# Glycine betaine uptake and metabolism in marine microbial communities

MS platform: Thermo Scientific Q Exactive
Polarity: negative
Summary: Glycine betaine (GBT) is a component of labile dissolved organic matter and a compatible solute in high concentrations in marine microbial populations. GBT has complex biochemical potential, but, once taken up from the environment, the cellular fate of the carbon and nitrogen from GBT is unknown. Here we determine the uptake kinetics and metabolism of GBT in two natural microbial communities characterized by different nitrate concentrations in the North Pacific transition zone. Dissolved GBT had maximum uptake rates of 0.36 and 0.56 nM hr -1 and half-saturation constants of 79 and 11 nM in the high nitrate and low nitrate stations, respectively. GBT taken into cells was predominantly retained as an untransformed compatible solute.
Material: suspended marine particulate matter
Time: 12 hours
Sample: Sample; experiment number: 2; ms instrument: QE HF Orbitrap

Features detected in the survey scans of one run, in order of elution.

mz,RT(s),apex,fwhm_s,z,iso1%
157.0115,810,1.0e5,9,-,-
130.0400,811,1.1e6,4,-,-
131.0352,811,1.1e6,7,-,-
60.8695,811,7.6e5,11,-,-
210.0780,811,3.1e5,10,-,-
133.0396,811,2.5e5,12,-,-
228.0887,811,2.5e5,7,-,-
119.0604,811,1.3e5,5,-,-
176.9317,813,1.9e5,10,-,-
123.9009,813,1.8e5,38,-,-
63.9994,813,1.4e5,5,-,-
80.9155,813,8.9e4,12,-,-
239.1052,814,1.2e5,10,-,-
108.0553,815,1.7e5,6,-,-
138.0662,816,3.7e5,7,-,-
367.0357,816,2.3e5,12,-,-
158.9336,816,1.4e5,10,-,-
130.0399,817,1.1e6,4,-,-
120.0555,817,1.0e6,4,-,-
157.0510,817,1.0e6,4,-,-
134.0349,817,1.0e6,5,-,-
159.0667,817,9.7e5,4,-,-
82.0398,817,9.2e5,6,-,-
105.0446,817,9.2e5,6,-,-
95.0239,817,9.0e5,5,-,-
108.0191,817,8.9e5,5,-,-
107.0239,817,8.7e5,4,-,-
133.0508,817,8.2e5,4,-,-
171.0667,817,8.2e5,7,-,-
81.0445,817,8.1e5,7,-,-
150.0663,817,7.9e5,7,-,-
123.0552,817,7.7e5,7,-,-
175.0617,817,7.4e5,5,-,-
82.0286,817,7.3e5,7,-,-
111.0552,817,7.2e5,6,-,-
65.9971,817,7.1e5,4,-,-
189.0774,817,7.1e5,5,-,-
110.0347,817,6.9e5,5,-,-
186.0777,817,6.7e5,7,-,-
147.0666,817,6.6e5,10,-,-
162.0664,817,6.5e5,5,-,-
124.0505,817,6.3e5,5,-,-
93.0081,817,6.3e5,4,-,-
172.0620,817,5.7e5,4,-,-
149.0458,817,5.3e5,10,-,-
177.0774,817,5.0e5,6,-,-
97.0395,817,5.0e5,6,-,-
121.0395,817,4.9e5,5,-,-
99.0187,817,4.9e5,8,-,-
74.0234,817,4.5e5,14,-,-
187.0617,817,4.5e5,4,-,-
202.0729,817,4.4e5,4,-,-
184.0621,817,4.3e5,4,-,-
173.0824,817,4.1e5,4,-,-
161.0458,817,4.0e5,5,-,-
198.0779,817,3.9e5,12,-,-
173.0460,817,3.9e5,5,-,-
160.0506,817,3.8e5,4,-,-
190.0727,817,3.7e5,4,-,-
67.0289,817,3.5e5,9,-,-
125.0345,817,3.1e5,5,-,-
216.0886,817,3.0e5,10,-,-
117.0193,817,3.0e5,3,-,-
96.0555,817,2.7e5,6,-,-
138.0298,817,2.7e5,5,-,-
135.0553,817,2.6e5,11,-,-
113.0345,817,2.5e5,5,-,-
140.0455,817,2.1e5,4,-,-
112.9980,817,1.7e5,27,-,-
164.0820,817,1.6e5,10,-,-
211.0733,817,1.5e5,10,-,-
100.0392,817,1.3e5,18,-,-
61.0035,818,6.4e5,4,-,-
85.0283,818,1.2e5,7,-,-
238.8784,819,1.3e5,6,-,-
72.9919,819,1.2e5,16,-,-
116.9273,820,5.1e5,9,-,-
142.9721,820,3.4e5,5,-,-
60.9793,820,3.2e5,20,-,-
227.9067,820,2.2e5,21,-,-
213.0724,820,1.7e5,5,-,-
97.9787,821,1.5e5,6,-,-
61.0013,823,8.3e5,16,-,-
103.9977,823,2.9e5,9,-,-
72.0078,823,2.3e5,57,-,-
157.0510,824,8.7e5,6,-,-
118.0399,824,7.8e5,6,-,-
97.2047,827,9.1e5,12,-,-
97.0292,827,3.9e5,15,-,-
97.0471,827,3.1e5,13,-,-
68.0129,828,8.7e5,8,-,-
97.0082,828,7.6e5,17,-,-
198.9184,828,4.4e5,15,-,-
314.1437,828,1.9e5,11,-,-
95.9509,828,4.2e5,14,-,-
390.8627,828,4.0e5,6,-,-
620.8493,828,2.9e5,6,-,-
332.8377,828,2.7e5,7,-,-
138.9365,828,2.0e5,8,-,-
314.8767,829,8.2e5,12,-,-
61.0174,829,8.2e5,20,-,-
232.8742,829,5.3e5,21,-,-
61.0269,829,4.3e5,20,-,-
91.0209,829,3.3e5,18,-,-
100.9589,829,3.2e5,15,-,-
227.9037,830,4.7e5,9,-,-
61.9959,831,1.1e6,259,-,-
505.8555,831,5.3e5,7,-,-
198.9267,831,3.1e5,15,-,-
294.8905,831,3.1e5,6,-,-
96.7138,832,9.4e5,11,-,-
152.9166,832,7.3e5,26,-,-
60.8695,832,7.2e5,9,-,-
174.9366,832,4.6e5,22,-,-
218.9047,832,4.3e5,17,-,-
60.9564,832,3.8e5,26,-,-
213.0726,832,2.3e5,19,-,-
136.0505,833,1.1e6,12,-,-
68.0129,833,1.1e6,4,-,-
216.8965,833,1.0e6,23,-,-
148.0506,833,9.9e5,15,-,-
105.0446,833,9.8e5,11,-,-
120.0555,833,9.6e5,5,-,-
150.0663,833,8.5e5,7,-,-
134.0348,833,7.6e5,7,-,-
163.0616,833,7.5e5,15,-,-
82.0286,833,7.4e5,17,-,-
82.0398,833,7.1e5,8,-,-
95.0240,833,6.8e5,8,-,-
186.0777,833,5.6e5,4,-,-
123.0552,833,5.4e5,13,-,-
147.0665,833,4.2e5,13,-,-
124.9538,833,4.0e5,12,-,-
84.0078,833,3.8e5,21,-,-
115.0753,833,3.5e5,63,-,-
81.9519,833,3.0e5,16,-,-
96.9325,834,3.2e5,9,-,-
227.9019,835,2.7e5,8,-,-
218.8936,835,2.7e5,12,-,-
130.0399,838,8.2e5,8,-,-
122.0348,838,6.3e5,3,-,-
171.0667,838,5.9e5,21,-,-
138.0663,838,4.6e5,3,-,-
124.0505,838,4.5e5,8,-,-
159.0667,838,4.4e5,6,-,-
249.9702,838,2.4e5,26,-,-
137.9397,840,3.3e5,17,-,-
88.0028,841,3.2e5,29,-,-
115.0389,841,1.9e5,24,-,-
123.9009,843,1.7e5,8,-,-
138.9366,844,2.4e5,9,-,-
112.9981,844,1.5e5,29,-,-
120.0191,844,1.4e5,15,-,-
220.9391,845,2.3e5,7,-,-
196.8848,845,1.4e5,8,-,-
171.1382,845,1.2e5,8,-,-
210.0589,846,1.7e5,31,-,-
166.0535,846,1.4e5,12,-,-
216.0887,847,2.8e5,14,-,-
187.0618,847,2.7e5,6,-,-
61.9912,847,1.5e5,12,-,-
92.0494,847,1.3e5,7,-,-
103.9977,848,2.6e5,16,-,-
336.8585,848,1.4e5,5,-,-
63.9994,849,1.7e5,7,-,-
114.9351,849,1.7e5,14,-,-
149.0081,850,2.2e5,10,-,-
191.0190,851,1.7e5,5,-,-
131.0353,852,9.6e5,9,-,-
118.0399,852,8.8e5,4,-,-
148.0506,852,8.7e5,10,-,-
121.0508,852,7.8e5,8,-,-
171.0667,852,7.8e5,10,-,-
157.0511,852,7.8e5,8,-,-
130.0399,852,7.0e5,9,-,-
122.0348,852,6.9e5,6,-,-
105.0446,852,6.7e5,9,-,-
90.0085,852,6.5e5,5,-,-
175.0618,852,4.7e5,17,-,-
93.0082,852,3.8e5,16,-,-
121.0396,852,3.2e5,19,-,-
146.0714,852,3.1e5,10,-,-
160.0507,852,2.6e5,21,-,-
173.0824,852,2.5e5,22,-,-
225.0891,852,2.3e5,10,-,-
89.0133,852,2.1e5,12,-,-
96.0079,852,1.5e5,9,-,-
150.0299,852,1.1e5,8,-,-
123.0552,853,4.9e5,8,-,-
85.0283,853,8.8e4,8,-,-
92.0242,854,7.3e5,8,-,-
136.0505,854,6.8e5,8,-,-
68.0129,854,6.6e5,7,-,-
82.0398,854,5.7e5,8,-,-
66.0085,854,5.1e5,6,-,-
82.0286,854,5.1e5,5,-,-
138.0662,854,3.2e5,4,-,-
108.0191,854,3.1e5,6,-,-
111.0552,854,3.1e5,13,-,-
65.9972,854,2.5e5,5,-,-
